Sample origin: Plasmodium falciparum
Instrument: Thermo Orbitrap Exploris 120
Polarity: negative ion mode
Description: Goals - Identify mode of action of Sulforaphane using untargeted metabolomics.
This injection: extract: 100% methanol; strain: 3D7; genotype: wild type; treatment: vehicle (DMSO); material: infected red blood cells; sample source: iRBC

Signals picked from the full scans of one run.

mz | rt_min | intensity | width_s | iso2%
76.970 | 5.97 | 1.2e5 | 58 | -
299.259 | 5.97 | 9.8e4 | 41 | -
209.095 | 5.97 | 6.6e4 | 38 | -
79.957 | 5.97 | 6.6e4 | 55 | -
391.296 | 5.98 | 1.5e5 | 37 | -
307.166 | 5.98 | 1.2e5 | 46 | -
144.965 | 6.00 | 2.2e5 | 72 | -
887.566 | 6.00 | 1.7e5 | 64 | -
279.191 | 6.00 | 1.1e5 | 30 | -
843.559 | 6.00 | 1.0e5 | 20 | -
418.187 | 6.00 | 8.7e4 | 21 | -
371.066 | 6.00 | 8.5e4 | 108 | -
327.181 | 6.01 | 3.3e5 | 22 | -
774.527 | 6.01 | 2.9e5 | 38 | -
239.112 | 6.01 | 1.3e5 | 33 | -
292.192 | 6.01 | 1.3e5 | 35 | -
253.144 | 6.01 | 1.1e5 | 26 | -
306.219 | 6.03 | 4.7e5 | 81 | -
105.936 | 6.03 | 2.1e5 | 20 | -
205.867 | 6.03 | 2.0e5 | 12 | -
421.227 | 6.03 | 1.5e5 | 56 | -
236.125 | 6.03 | 1.2e5 | 18 | -
207.139 | 6.03 | 1.2e5 | 50 | -
293.165 | 6.03 | 9.6e4 | 56 | -
138.020 | 6.03 | 9.5e4 | 23 | -
107.934 | 6.03 | 9.3e4 | 16 | -
251.096 | 6.03 | 8.6e4 | 29 | -
262.145 | 6.03 | 8.0e4 | 41 | -
254.103 | 6.03 | 6.7e4 | 37 | -
896.602 | 6.03 | 6.4e4 | 14 | -
585.383 | 6.03 | 6.2e4 | 40 | -
401.256 | 6.03 | 5.9e4 | 26 | -
865.572 | 6.04 | 4.1e5 | 62 | -
765.528 | 6.04 | 3.2e5 | 18 | -
782.498 | 6.04 | 2.3e5 | 53 | -
842.556 | 6.04 | 1.9e5 | 21 | -
97.299 | 6.04 | 1.3e5 | 8 | -
87.393 | 6.04 | 1.1e5 | 44 | -
103.999 | 6.04 | 9.1e4 | 25 | -
461.160 | 6.04 | 8.1e4 | 33 | -
903.610 | 6.04 | 7.0e4 | 34 | -
724.566 | 6.04 | 6.2e4 | 8 | -
784.514 | 6.06 | 6.2e5 | 46 | -
808.514 | 6.06 | 4.6e5 | 61 | -
885.550 | 6.06 | 3.1e5 | 72 | -
87.729 | 6.06 | 1.3e5 | 35 | -
869.575 | 6.06 | 9.8e4 | 14 | -
780.540 | 6.06 | 8.8e4 | 11 | -
309.175 | 6.06 | 7.6e4 | 17 | -
723.517 | 6.06 | 7.6e4 | 8 | -
832.513 | 6.06 | 6.0e4 | 36 | -
90.171 | 6.06 | 5.9e4 | 8 | -
84.502 | 6.06 | 5.8e4 | 30 | -
758.499 | 6.07 | 2.3e5 | 46 | -
728.597 | 6.07 | 2.2e5 | 17 | -
495.323 | 6.07 | 1.8e5 | 59 | -
328.155 | 6.07 | 1.7e5 | 50 | -
872.603 | 6.07 | 1.2e5 | 16 | -
888.569 | 6.07 | 8.8e4 | 20 | -
687.497 | 6.07 | 8.2e4 | 15 | -
689.496 | 6.07 | 8.0e4 | 22 | -
185.155 | 6.07 | 6.5e4 | 7 | -
702.517 | 6.09 | 3.7e5 | 17 | -
87.617 | 6.09 | 3.5e5 | 7 | -
819.624 | 6.09 | 2.4e5 | 14 | -
806.556 | 6.09 | 2.4e5 | 14 | -
389.270 | 6.09 | 2.4e5 | 67 | -
793.609 | 6.09 | 2.2e5 | 14 | -
97.299 | 6.09 | 1.6e5 | 5 | -
747.565 | 6.09 | 1.6e5 | 13 | -
690.509 | 6.09 | 1.5e5 | 18 | -
801.577 | 6.09 | 1.5e5 | 15 | 49
859.655 | 6.09 | 1.4e5 | 14 | -
883.535 | 6.09 | 1.4e5 | 24 | -
90.060 | 6.09 | 1.4e5 | 51 | -
902.706 | 6.09 | 1.3e5 | 15 | -
199.007 | 6.09 | 1.3e5 | 7 | -
91.287 | 6.09 | 1.2e5 | 16 | -
222.158 | 6.09 | 1.2e5 | 60 | -
93.020 | 6.09 | 8.1e4 | 5 | -
94.402 | 6.09 | 7.3e4 | 16 | -
180.034 | 6.09 | 7.2e4 | 12 | -
648.470 | 6.09 | 6.7e4 | 5 | -
235.134 | 6.09 | 6.7e4 | 34 | -
772.514 | 6.09 | 6.2e4 | 10 | -
169.098 | 6.09 | 6.2e4 | 5 | -
871.655 | 6.10 | 6.1e5 | 16 | -
239.140 | 6.10 | 5.0e5 | 59 | -
809.518 | 6.10 | 2.8e5 | 53 | -
116.928 | 6.10 | 2.5e5 | 16 | -
203.869 | 6.10 | 2.0e5 | 18 | -
713.496 | 6.10 | 1.9e5 | 15 | -
94.290 | 6.10 | 1.8e5 | 19 | -
241.156 | 6.10 | 1.7e5 | 5 | -
889.702 | 6.10 | 1.6e5 | 11 | -
911.566 | 6.10 | 1.6e5 | 61 | -
255.088 | 6.10 | 1.6e5 | 6 | -
325.156 | 6.10 | 1.5e5 | 17 | -
729.563 | 6.10 | 1.4e5 | 11 | -
95.953 | 6.10 | 1.2e5 | 47 | -
210.114 | 6.10 | 9.1e4 | 22 | -
659.514 | 6.10 | 9.1e4 | 10 | -
888.690 | 6.10 | 8.6e4 | 17 | -
263.129 | 6.10 | 8.3e4 | 40 | -
317.139 | 6.10 | 6.6e4 | 7 | -
792.557 | 6.12 | 3.5e5 | 13 | -
265.148 | 6.12 | 3.3e5 | 64 | -
269.103 | 6.12 | 3.3e5 | 11 | -
726.581 | 6.12 | 3.2e5 | 17 | -
844.571 | 6.12 | 3.2e5 | 23 | -
84.841 | 6.12 | 3.0e5 | 12 | -
761.545 | 6.12 | 2.6e5 | 13 | -
97.076 | 6.12 | 2.2e5 | 14 | -
722.513 | 6.12 | 1.7e5 | 13 | -
700.501 | 6.12 | 1.6e5 | 17 | -
903.717 | 6.12 | 1.5e5 | 8 | -
267.109 | 6.12 | 1.5e5 | 26 | -
675.498 | 6.12 | 1.3e5 | 15 | -
439.329 | 6.12 | 1.2e5 | 7 | -
311.169 | 6.12 | 1.2e5 | 12 | -
983.720 | 6.12 | 1.1e5 | 9 | -
816.540 | 6.12 | 1.0e5 | 11 | -
833.639 | 6.12 | 1.0e5 | 5 | -
817.608 | 6.12 | 6.9e4 | 8 | -
816.576 | 6.12 | 5.9e4 | 14 | -
735.530 | 6.13 | 5.0e5 | 10 | -
861.671 | 6.13 | 4.5e5 | 11 | -
616.471 | 6.13 | 4.3e5 | 12 | -
792.539 | 6.13 | 1.7e5 | 18 | -
769.623 | 6.13 | 1.5e5 | 9 | -
829.608 | 6.13 | 1.1e5 | 15 | -
697.482 | 6.13 | 1.1e5 | 11 | -
97.187 | 6.13 | 1.0e5 | 12 | -
81.059 | 6.15 | 6.6e5 | 9 | -
137.024 | 6.15 | 5.5e5 | 5 | -
717.485 | 6.15 | 5.4e5 | 8 | -
860.611 | 6.15 | 4.2e5 | 8 | -
497.167 | 6.15 | 4.1e5 | 6 | -
82.616 | 6.15 | 4.0e5 | 7 | -
237.113 | 6.15 | 3.2e5 | 6 | -
901.702 | 6.15 | 2.9e5 | 12 | -
777.579 | 6.15 | 2.5e5 | 11 | -
715.470 | 6.15 | 2.5e5 | 45 | -
81.170 | 6.15 | 2.4e5 | 8 | -
588.307 | 6.15 | 2.3e5 | 10 | -
213.161 | 6.15 | 2.0e5 | 20 | -
802.560 | 6.15 | 1.8e5 | 14 | -
90.010 | 6.15 | 1.8e5 | 167 | -
804.576 | 6.15 | 1.6e5 | 12 | -
272.187 | 6.15 | 1.6e5 | 5 | -
762.508 | 6.15 | 1.4e5 | 12 | -
820.623 | 6.15 | 1.4e5 | 14 | -
745.514 | 6.16 | 6.4e5 | 5 | -
746.517 | 6.16 | 6.1e5 | 6 | -
771.568 | 6.16 | 5.3e5 | 8 | -
749.546 | 6.16 | 3.6e5 | 11 | -
663.426 | 6.16 | 3.2e5 | 8 | -
275.186 | 6.18 | 6.8e5 | 5 | -
162.903 | 6.18 | 5.7e5 | 5 | -
386.183 | 6.18 | 4.6e5 | 5 | -
171.103 | 6.18 | 4.4e5 | 7 | -
540.331 | 6.18 | 3.9e5 | 5 | -
714.478 | 6.18 | 3.9e5 | 12 | -
582.341 | 6.18 | 3.9e5 | 5 | -
526.315 | 6.18 | 3.8e5 | 4 | -
129.092 | 6.18 | 3.0e5 | 6 | -
200.088 | 6.18 | 2.6e5 | 5 | -
243.124 | 6.18 | 2.4e5 | 6 | -
129.056 | 6.18 | 2.4e5 | 6 | -
194.119 | 6.18 | 2.3e5 | 16 | -
249.078 | 6.18 | 2.1e5 | 7 | -
542.347 | 6.18 | 1.9e5 | 6 | -
187.098 | 6.19 | 6.7e5 | 4 | -
189.113 | 6.19 | 6.4e5 | 5 | -
226.158 | 6.19 | 5.6e5 | 5 | -
720.503 | 6.19 | 5.5e5 | 4 | -
159.066 | 6.19 | 5.3e5 | 4 | -
520.268 | 6.19 | 5.0e5 | 4 | -
503.352 | 6.19 | 4.5e5 | 5 | -
213.077 | 6.19 | 4.4e5 | 4 | -
666.415 | 6.19 | 4.4e5 | 4 | -
187.061 | 6.19 | 4.4e5 | 4 | -
157.087 | 6.19 | 4.3e5 | 5 | -
965.666 | 6.19 | 4.3e5 | 4 | -
254.103 | 6.19 | 4.1e5 | 5 | -
440.313 | 6.19 | 4.0e5 | 4 | -
467.324 | 6.19 | 3.7e5 | 6 | -
157.051 | 6.19 | 3.6e5 | 3 | -
586.329 | 6.19 | 3.6e5 | 3 | -
233.139 | 6.19 | 3.3e5 | 4 | -
143.071 | 6.19 | 3.2e5 | 4 | -
210.077 | 6.19 | 2.8e5 | 5 | -
279.054 | 6.19 | 2.8e5 | 4 | -
152.072 | 6.19 | 2.7e5 | 5 | -
654.414 | 6.19 | 2.3e5 | 4 | -
241.144 | 6.19 | 2.3e5 | 5 | -
448.230 | 6.19 | 1.8e5 | 28 | -
568.362 | 6.19 | 1.6e5 | 5 | -
440.252 | 6.21 | 5.9e5 | 3 | -
482.254 | 6.21 | 5.3e5 | 4 | -
